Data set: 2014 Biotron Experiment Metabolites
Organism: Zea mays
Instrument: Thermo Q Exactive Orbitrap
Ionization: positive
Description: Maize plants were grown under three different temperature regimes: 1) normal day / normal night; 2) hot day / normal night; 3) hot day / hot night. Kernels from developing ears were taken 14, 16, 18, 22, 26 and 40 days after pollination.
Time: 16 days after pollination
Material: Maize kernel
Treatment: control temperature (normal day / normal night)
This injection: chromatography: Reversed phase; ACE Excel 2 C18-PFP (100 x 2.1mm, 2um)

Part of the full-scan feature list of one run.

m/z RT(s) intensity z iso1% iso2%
136.9535 310 2.5e6 - - -
102.9709 310 4.6e6 - - -
102.9709 318 4.6e6 - - -
102.9708 321 4.5e6 - - -
120.9814 323 3.7e6 - - -
148.9763 323 2.8e6 - - -
102.9708 324 4.5e6 - - -
140.0685 324 2.5e6 1 5 -
102.9708 334 4.1e6 - - -
125.9866 340 3.3e6 - - -
143.9970 340 3.3e6 - - -
90.5266 342 4.8e6 - - -
99.5318 342 2.4e6 - - -
90.5265 343 5.4e6 - - -
88.0239 343 2.9e6 - - -
79.0187 345 3.9e6 - - -
90.5265 347 7.4e6 - - -
90.5265 349 7.9e6 - - -
141.9590 349 2.9e6 - - -
99.5318 351 5.8e6 - - -
90.5265 354 9.8e6 - - -
99.5317 354 4.4e6 - - -
90.5265 355 9.5e6 - - -
268.1042 356 2.7e6 1 10 -
99.5317 356 6.4e6 - - -
102.0345 357 5.1e6 1 1 -
99.5317 360 5.0e6 - - -
102.0345 361 5.5e6 - - -
90.5265 362 1.1e7 - - -
99.5317 362 4.9e6 - - -
102.0345 362 6.7e6 - - -
139.9824 363 3.3e6 - - -
99.5317 363 5.0e6 1 0 -
90.5265 365 1.2e7 - - -
102.0345 367 7.7e6 - - -
182.9852 367 3.2e6 1 5 -
158.9615 367 2.6e6 - - -
90.5265 368 1.2e7 - - -
90.5265 370 1.2e7 - - -
79.0187 370 1.7e6 - - -
102.0345 370 1.1e7 - - -
81.5213 371 1.8e6 - - -
90.5265 374 1.2e7 1 0 -
81.5212 374 1.9e6 - - -
99.5318 375 4.6e6 - - -
102.0345 376 1.2e7 - - -
99.5317 380 6.0e6 - - -
81.5212 380 2.3e6 - - -
102.0345 380 1.4e7 - - -
90.5265 380 1.2e7 - - -
166.0864 382 4.0e7 1 10 -
120.0811 382 5.9e6 1 8 -
284.0987 383 4.3e6 1 10 1
102.0345 384 1.5e7 - - -
81.5212 384 2.3e6 - - -
102.0346 386 1.6e7 - - -
90.5265 386 1.2e7 - - -
81.5212 387 2.6e6 - - -
90.5265 389 1.3e7 - - -
81.5212 389 2.7e6 - - -
110.0206 391 5.2e6 - - -
98.5127 393 3.7e6 - - -
99.5319 394 4.3e6 - - -
102.0345 394 2.1e7 1 0 -
81.5212 394 3.0e6 - - -
90.5265 396 1.2e7 - - -
81.5212 397 3.0e6 - - -
81.5213 399 3.0e6 - - -
102.0346 399 2.2e7 - - -
90.5265 400 1.2e7 - - -
81.5212 400 3.2e6 - - -
81.5212 402 3.2e6 - - -
102.0345 404 2.4e7 - - -
158.0813 405 2.9e6 1 7 -
220.1178 405 1.8e6 1 9 -
81.5212 405 3.4e6 - - -
90.5265 406 1.2e7 - - -
90.5266 408 1.2e7 1 0 -
90.5265 409 1.2e7 - - -
102.0346 409 2.8e7 - - -
81.5212 409 4.0e6 - - -
81.5213 410 3.8e6 - - -
102.0346 414 2.9e7 - - -
90.5265 414 1.2e7 - - -
90.5265 417 1.2e7 1 0 -
102.0345 417 3.0e7 - - -
102.0346 419 3.1e7 - - -
90.5266 420 1.2e7 1 0 -
102.0346 421 3.2e7 - - -
81.5212 421 4.4e6 - - -
102.0345 424 3.3e7 - - -
81.5212 427 4.6e6 - - -
157.0838 430 5.4e6 1 6 -
81.5212 430 4.6e6 - - -
135.1019 430 3.3e6 - - -
102.0345 432 3.6e7 - - -
81.5212 432 4.7e6 - - -
90.5265 432 1.1e7 - - -
110.0206 432 9.5e6 - - -
102.0345 433 3.5e7 - - -
197.5443 435 3.3e6 2 15 -
102.0345 439 3.9e7 - - -
81.5212 439 5.1e6 - - -
90.5265 440 1.1e7 - - -
102.0345 441 4.0e7 - - -
90.5266 442 1.1e7 1 0 -
102.0346 445 3.9e7 - - -
90.5265 445 1.1e7 - - -
81.5211 445 5.3e6 - - -
90.5265 446 1.1e7 - - -
298.0969 447 4.3e6 1 11 3
102.0345 448 4.2e7 - - -
81.5212 449 5.5e6 - - -
145.0355 449 2.7e6 - - -
90.5266 450 1.1e7 - - -
102.0346 450 4.1e7 - - -
245.5604 454 7.5e6 2 23 -
370.1141 456 5.8e7 1 18 3
392.0953 456 1.9e7 1 18 3
389.0877 456 5.2e6 2 35 -
761.2046 456 1.8e6 1 40 10
225.0472 457 1.2e7 2 22 -
81.5212 457 2.8e6 - - -
265.1548 459 3.0e6 1 13 1
287.1366 460 1.8e6 1 14 -
81.5211 461 5.2e6 - - -
90.5266 463 9.6e6 1 0 -
171.0992 463 2.0e6 1 7 -
102.0346 464 4.3e7 - - -
81.5212 464 5.5e6 - - -
208.1162 464 1.2e7 1 7 -
207.1100 464 2.7e6 - - -
191.0896 464 2.7e6 1 8 -
205.0974 464 1.2e7 1 11 -
90.5266 465 9.3e6 - - -
188.0709 465 3.0e6 1 12 -
90.5265 466 9.6e6 - - -
81.5213 466 5.7e6 - - -
102.0346 467 4.6e7 - - -
102.0345 469 4.7e7 - - -
90.5265 469 9.3e6 - - -
81.5212 470 5.8e6 - - -
338.1238 472 1.1e7 1 17 2
522.1574 472 6.0e6 1 23 5
290.0786 472 5.9e6 2 26 -
269.5653 472 2.8e6 2 23 -
517.2029 473 1.9e6 1 25 6
81.5211 475 5.1e6 - - -
90.5265 476 8.7e6 - - -
265.1547 477 1.7e6 1 14 -
102.0345 478 4.8e7 - - -
90.5265 479 9.2e6 - - -
81.5212 479 5.9e6 - - -
185.0473 482 1.8e6 2 14 -
164.5341 482 2.3e6 2 16 -
81.5212 483 5.9e6 - - -
102.0345 485 5.0e7 - - -
110.0206 485 1.2e7 - - -
90.5265 485 8.9e6 - - -
81.5212 485 6.1e6 - - -
102.0346 488 4.4e7 - - -
275.0731 490 9.1e6 2 25 -
492.1470 490 5.9e6 1 24 4
470.1653 490 3.3e6 1 23 4
487.1931 490 3.3e6 1 22 5
338.1238 491 6.5e6 1 18 2
102.0345 491 4.1e7 - - -
522.1577 491 1.7e6 1 26 6
102.0345 493 4.2e7 - - -
81.5212 493 5.1e6 - - -
229.5657 494 1.7e6 2 20 -
102.0345 494 4.6e7 - - -
81.5211 495 5.5e6 - - -
90.5266 496 8.2e6 - - -
194.0450 498 4.8e6 1 10 1
212.0555 498 3.3e6 1 9 -
396.0906 498 1.8e6 1 16 3
275.0732 499 3.5e6 2 28 -
492.1474 499 2.3e6 1 23 4
90.5265 501 7.9e6 - - -
102.0345 502 5.1e7 - - -
90.5266 503 8.4e6 1 0 -
81.5211 503 6.0e6 - - -
81.5211 505 6.4e6 - - -
94.0458 506 2.9e6 - - -
90.5265 506 8.4e6 - - -
81.5211 506 6.8e6 - - -
90.5265 509 8.5e6 - - -
81.5211 510 6.5e6 - - -
147.0311 512 2.0e6 - - -
177.0499 513 3.6e6 2 18 -
192.0657 514 1.2e7 1 10 -
156.5367 514 4.3e6 2 14 -
90.5266 517 7.9e6 - - -
81.5211 518 6.6e6 - - -
90.5266 521 8.0e6 - - -
90.5265 522 7.9e6 1 0 -
90.5265 523 8.0e6 1 0 -
81.5211 523 6.8e6 - - -
167.0131 523 6.5e6 - - -
90.5266 525 7.9e6 - - -
102.0345 526 5.5e7 - - -
81.5211 526 6.8e6 - - -
90.5266 529 7.9e6 - - -
81.5211 530 6.8e6 - - -
111.0208 530 2.7e6 - - -
102.0345 532 5.6e7 - - -
185.1148 535 5.1e6 1 8 -
163.1328 535 2.7e6 1 8 -
81.5211 536 6.8e6 - - -
90.5266 540 7.6e6 - - -
81.5211 542 7.0e6 - - -
102.0345 544 5.7e7 1 0 -
110.0207 544 1.3e7 - - -
81.5211 544 6.8e6 - - -
90.5266 545 7.7e6 - - -
102.0346 549 5.7e7 - - -
90.5266 552 7.1e6 - - -
81.5211 552 6.8e6 - - -
102.0345 552 5.5e7 - - -
102.0346 553 5.5e7 - - -
102.0345 556 5.7e7 - - -
81.5211 556 6.8e6 - - -
90.5265 559 6.8e6 - - -
81.5211 560 6.8e6 - - -
81.5211 564 6.8e6 - - -
90.5266 565 6.9e6 1 0 -
102.0346 567 5.7e7 - - -
81.5210 567 7.1e6 - - -
102.5359 567 5.1e6 - - -
111.0397 570 1.2e7 1 0 2
90.5266 571 6.6e6 - - -
81.5211 572 6.7e6 - - -
195.1382 576 1.6e6 1 12 -
233.0990 576 2.2e6 2 22 -
212.5860 576 2.0e6 2 18 -
102.0346 577 5.3e7 - - -
81.5211 581 6.7e6 - - -
90.5266 581 6.6e6 - - -
102.0346 583 5.6e7 - - -
81.5211 585 6.7e6 - - -
90.5266 590 6.4e6 - - -
81.5211 590 6.4e6 - - -
102.0346 591 5.5e7 - - -
81.5211 591 6.7e6 - - -
81.5211 593 6.6e6 - - -
90.5266 594 6.2e6 - - -
90.5266 596 6.1e6 - - -
102.0346 597 5.4e7 - - -
90.5266 601 6.1e6 - - -
102.0346 603 5.5e7 - - -
81.5211 603 6.8e6 - - -
102.0346 605 5.5e7 - - -
102.0345 610 5.6e7 - - -
102.0346 611 5.4e7 - - -
102.0346 614 5.3e7 - - -
81.5211 614 6.5e6 - - -
90.5266 614 5.9e6 - - -
81.5211 616 6.1e6 - - -
81.5210 617 6.0e6 - - -
326.2324 617 2.4e6 1 18 2
213.1464 619 2.5e6 1 9 -
81.5211 620 6.2e6 - - -
102.0346 621 5.2e7 - - -
90.5266 622 5.5e6 - - -
81.5211 623 6.3e6 - - -
81.5211 626 6.3e6 - - -
81.5211 628 6.1e6 - - -
102.0345 629 5.3e7 - - -
122.5476 629 1.8e7 - - -
123.0492 629 2.1e6 - - -
81.5211 630 6.1e6 - - -
90.5265 630 5.2e6 - - -
102.0346 634 5.2e7 - - -
90.5266 635 5.4e6 - - -
101.0719 636 4.2e6 1 2 -
90.5266 637 5.2e6 - - -
102.0346 639 4.9e7 - - -
110.0207 639 1.1e7 - - -
81.5211 640 5.9e6 - - -
90.5266 641 5.0e6 - - -
102.0345 645 5.0e7 - - -
81.5211 647 5.9e6 - - -
102.0345 648 4.9e7 - - -
90.5266 651 4.8e6 - - -
101.0718 651 4.7e6 - - -
81.5211 652 5.7e6 - - -
333.1046 653 5.9e6 1 15 3
90.5266 653 4.8e6 - - -
101.0718 654 4.6e6 1 2 -
102.0345 654 4.8e7 - - -
81.5211 655 5.7e6 - - -
101.0719 656 4.8e6 - - -
81.5211 657 5.6e6 - - -
101.0719 659 4.8e6 - - -
81.5211 659 5.5e6 - - -
90.5266 659 4.6e6 - - -
102.0346 660 4.7e7 - - -
101.0719 661 4.8e6 - - -
102.0346 663 4.5e7 - - -
90.5266 663 4.5e6 - - -
81.5211 664 5.3e6 - - -
90.5266 665 4.4e6 - - -
102.0346 666 4.5e7 - - -
101.0719 666 5.0e6 - - -
101.0719 668 5.0e6 - - -
102.0345 669 4.6e7 - - -
101.0719 671 5.1e6 - - -
81.5211 674 5.0e6 - - -
101.0719 677 5.6e6 1 3 -
81.5211 677 4.9e6 - - -
90.5266 678 3.9e6 - - -
102.0346 678 4.2e7 - - -
81.5211 679 5.0e6 - - -
110.0208 683 8.5e6 - - -
101.0719 683 5.8e6 - - -
90.5266 684 3.8e6 - - -
81.5212 686 5.0e6 - - -
90.5267 686 3.7e6 - - -
102.0347 686 4.1e7 - - -
101.0718 687 5.5e6 - - -
102.0347 688 4.0e7 - - -
101.0719 689 5.5e6 - - -
81.5212 691 4.5e6 - - -
102.0346 692 3.8e7 - - -
101.0718 692 5.9e6 - - -
90.5267 694 3.4e6 - - -
190.0866 694 3.2e6 1 11 -
102.0346 694 3.8e7 - - -
110.0208 694 8.1e6 - - -
102.0346 697 3.8e7 - - -
81.5212 697 4.4e6 - - -
101.0719 701 5.9e6 - - -
101.0719 703 5.8e6 - - -
81.5212 704 4.1e6 - - -
102.0346 704 3.5e7 - - -
101.0718 705 5.9e6 - - -
81.5212 706 4.0e6 - - -
81.5212 708 3.9e6 - - -
81.5212 711 3.7e6 - - -
110.0209 712 6.6e6 - - -
102.0346 715 3.1e7 - - -
90.5267 715 2.7e6 - - -
101.0719 718 5.6e6 - - -
102.0345 719 3.0e7 - - -
81.5212 719 3.5e6 - - -
81.5212 722 3.2e6 - - -
102.0345 723 2.9e7 1 0 -
101.0719 723 5.9e6 - - -
81.5212 726 3.2e6 - - -
90.5267 726 2.3e6 - - -
102.0345 726 2.8e7 - - -
338.2669 726 1.7e6 1 21 2
81.5212 731 3.1e6 - - -
101.0718 735 6.2e6 - - -
81.5212 736 2.8e6 - - -
81.5212 740 2.7e6 - - -
81.5212 742 2.6e6 - - -
102.0345 749 2.2e7 - - -
81.5212 752 2.4e6 - - -
81.5212 754 2.2e6 - - -
102.0344 759 1.9e7 - - -
200.2013 762 1.2e7 1 13 1
81.5212 762 2.0e6 - - -
101.0718 768 7.9e6 - - -
101.0718 770 7.8e6 - - -
432.2380 772 2.2e7 1 27 4
437.1940 772 2.1e7 1 26 4
460.2704 772 4.4e6 1 28 5
473.2657 772 3.4e6 - - -
851.4001 772 2.6e6 1 55 18
247.5966 772 2.1e6 2 27 -
453.1675 772 1.7e6 1 27 6
415.2120 772 3.9e7 1 27 4
119.0859 772 2.5e6 1 10 -
268.1096 772 2.3e6 2 29 -
281.1383 772 1.9e6 1 16 -
295.1907 773 1.6e6 1 18 2
101.0717 774 7.8e6 - - -
101.0717 775 8.0e6 - - -
102.0344 781 1.4e7 - - -
101.0717 781 8.4e6 - - -
102.0343 783 1.4e7 - - -
102.0343 785 1.4e7 - - -
101.0716 786 8.7e6 - - -
478.2928 790 6.1e6 1 26 4
102.0343 793 1.1e7 - - -
102.0343 795 1.1e7 - - -
101.0716 799 9.1e6 - - -
101.0717 800 8.8e6 - - -
104.1076 800 2.9e6 - - -
520.3401 801 1.3e7 1 29 5
542.3221 801 2.6e6 1 28 6
101.0717 806 9.5e6 - - -
102.0343 810 9.4e6 1 0 -
101.0717 810 9.7e6 - - -
195.1017 812 4.6e6 1 11 1
454.2926 814 2.2e6 1 23 4
101.0717 815 9.7e6 - - -
101.0717 816 9.5e6 - - -
